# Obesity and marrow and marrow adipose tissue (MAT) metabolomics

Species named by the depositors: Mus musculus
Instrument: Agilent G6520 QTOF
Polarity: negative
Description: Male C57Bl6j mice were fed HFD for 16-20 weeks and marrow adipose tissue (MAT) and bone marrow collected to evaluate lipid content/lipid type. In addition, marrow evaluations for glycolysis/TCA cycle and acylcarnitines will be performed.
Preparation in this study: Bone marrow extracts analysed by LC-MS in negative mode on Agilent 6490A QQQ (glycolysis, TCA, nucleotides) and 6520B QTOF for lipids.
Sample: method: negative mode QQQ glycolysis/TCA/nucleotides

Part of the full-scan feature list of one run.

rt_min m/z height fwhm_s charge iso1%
26.73 491.270 1.1e3 6 - -
26.73 416.269 1.1e3 16 - -
26.75 527.279 9.3e2 18 - -
26.75 180.989 8.7e2 10 - -
26.75 388.970 7.9e2 12 - -
26.77 445.253 1.0e3 8 - -
26.78 348.879 8.9e2 73 - -
26.80 517.281 1.5e3 16 - -
26.80 477.275 1.3e3 11 1 41
26.82 502.260 1.3e3 6 - -
26.82 388.134 9.1e2 16 - -
26.83 293.893 1.4e3 268 - -
26.85 358.159 7.9e2 50 - -
26.87 458.227 9.0e2 18 - -
26.87 528.299 7.9e2 7 - -
26.88 477.269 1.5e3 30 - -
26.88 459.311 1.1e3 16 - -
26.88 438.968 1.1e3 26 - -
26.88 233.062 9.0e2 20 - -
26.90 416.272 1.5e3 88 - -
26.90 275.223 1.0e3 27 - -
26.92 419.217 1.3e3 31 - -
26.93 447.273 1.6e3 42 - -
26.95 499.283 1.7e3 82 - -
26.95 681.350 1.3e3 26 - -
26.95 476.330 1.1e3 14 - -
26.97 432.266 1.3e3 70 - -
26.97 270.902 1.2e3 23 - -
26.97 506.301 1.1e3 24 - -
26.97 471.265 9.2e2 16 - -
26.97 192.071 8.6e2 30 - -
26.98 435.287 1.5e3 56 - -
26.98 532.316 1.5e3 27 - -
26.98 488.965 1.1e3 17 - -
26.98 683.344 9.9e2 90 - -
26.98 344.982 9.0e2 17 - -
26.98 543.300 8.4e2 9 - -
26.98 755.377 8.4e2 34 - -
27.00 605.347 1.1e3 83 - -
27.00 729.364 1.0e3 24 1 42
27.00 545.303 9.7e2 16 - -
27.00 682.349 7.8e2 36 - -
27.02 663.347 2.0e3 132 - -
27.02 394.978 1.9e3 25 - -
27.02 136.938 1.8e3 246 - -
27.02 460.237 9.9e2 28 - -
27.03 434.300 2.0e3 88 - -
27.03 579.332 1.3e3 60 - -
27.03 419.212 1.1e3 15 - -
27.03 753.383 8.9e2 40 - -
27.03 294.985 7.7e2 25 - -
27.05 418.236 1.5e3 34 - -
27.05 681.353 1.1e3 96 - -
27.05 591.335 1.1e3 25 1 62
27.05 209.066 8.5e2 29 - -
27.05 607.363 8.5e2 20 - -
27.07 459.312 1.2e3 10 - -
27.07 476.321 1.1e3 11 - -
27.07 450.308 1.1e3 44 - -
27.07 545.295 1.0e3 44 - -
27.07 636.359 9.6e2 47 - -
27.07 365.230 8.9e2 26 - -
27.08 697.353 1.5e3 135 1 48
27.08 476.329 1.2e3 28 - -
27.08 544.305 9.7e2 82 - -
27.08 332.140 8.4e2 36 - -
27.08 638.333 7.9e2 20 - -
27.10 505.283 1.9e3 87 - -
27.10 538.962 1.8e3 13 - -
27.10 474.261 1.4e3 56 - -
27.10 664.337 1.3e3 42 - -
27.10 727.364 1.3e3 194 - -
27.10 199.171 9.8e2 15 - -
27.10 364.241 8.3e2 34 - -
27.10 558.328 7.7e2 25 - -
27.12 671.338 1.9e3 89 - -
27.12 588.959 1.8e3 14 - -
27.13 480.973 1.3e3 24 - -
27.13 661.375 1.2e3 119 - -
27.13 518.288 9.5e2 56 - -
27.13 448.271 8.9e2 19 - -
27.13 560.315 8.5e2 37 - -
27.13 275.107 7.8e2 27 - -
27.15 494.972 2.0e3 12 - -
27.15 408.285 1.4e3 58 - -
27.15 729.362 1.1e3 37 - -
27.15 506.293 9.8e2 23 - -
27.15 389.119 8.5e2 7 - -
27.17 446.243 1.8e3 34 - -
27.17 514.295 9.8e2 57 - -
27.17 420.235 9.7e2 17 - -
27.17 591.329 9.6e2 9 - -
27.17 288.067 9.5e2 9 - -
27.17 458.223 8.9e2 12 - -
27.18 449.293 2.0e3 85 - -
27.18 502.267 1.7e3 76 - -
27.18 346.880 1.6e3 98 - -
27.18 250.981 1.3e3 45 - -
27.18 419.277 1.3e3 36 - -
27.18 617.350 1.2e3 56 - -
